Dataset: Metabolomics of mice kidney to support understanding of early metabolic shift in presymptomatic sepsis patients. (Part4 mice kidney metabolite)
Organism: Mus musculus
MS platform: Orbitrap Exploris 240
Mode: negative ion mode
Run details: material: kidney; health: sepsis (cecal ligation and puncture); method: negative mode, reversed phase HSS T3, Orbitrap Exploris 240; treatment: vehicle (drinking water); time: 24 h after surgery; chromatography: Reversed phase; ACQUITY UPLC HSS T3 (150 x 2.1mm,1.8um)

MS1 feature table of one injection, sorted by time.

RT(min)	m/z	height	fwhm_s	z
6.30	344.219	3.0e5	3	-
6.30	314.172	2.8e5	3	-
6.30	357.214	2.5e5	4	-
6.30	444.160	2.3e5	3	-
6.30	378.167	2.0e5	5	-
6.30	473.187	1.8e5	3	-
6.30	414.186	1.7e5	3	-
6.30	748.359	1.7e5	3	2
6.30	387.189	1.5e5	3	-
6.30	387.139	1.4e5	3	-
6.30	395.170	1.3e5	3	-
6.30	401.240	1.0e5	5	-
6.30	241.119	1.0e5	3	-
6.31	686.348	3.5e5	3	2
6.31	503.309	3.4e5	2	-
6.31	795.920	2.7e5	3	2
6.31	589.357	1.6e5	3	-
6.31	330.203	1.6e5	9	-
6.31	657.358	1.5e5	3	-
6.31	490.304	1.4e5	3	-
6.31	336.170	1.3e5	4	-
6.31	380.146	1.3e5	5	-
6.31	729.867	1.2e5	3	-
6.31	959.948	1.1e5	3	-
6.31	618.300	8.7e4	4	-
6.31	933.999	8.4e4	3	2
6.31	793.417	7.7e4	3	-
6.32	158.082	5.5e5	3	-
6.32	343.148	5.3e5	3	-
6.32	329.081	5.0e5	3	1
6.32	743.397	4.3e5	3	-
6.32	403.220	3.7e5	3	1
6.32	297.143	3.3e5	3	-
6.32	230.153	2.9e5	3	-
6.32	407.193	2.7e5	3	-
6.32	346.198	2.6e5	3	-
6.32	319.052	2.4e5	3	-
6.32	388.245	2.3e5	3	-
6.32	185.166	2.1e5	3	-
6.32	828.950	1.9e5	3	2
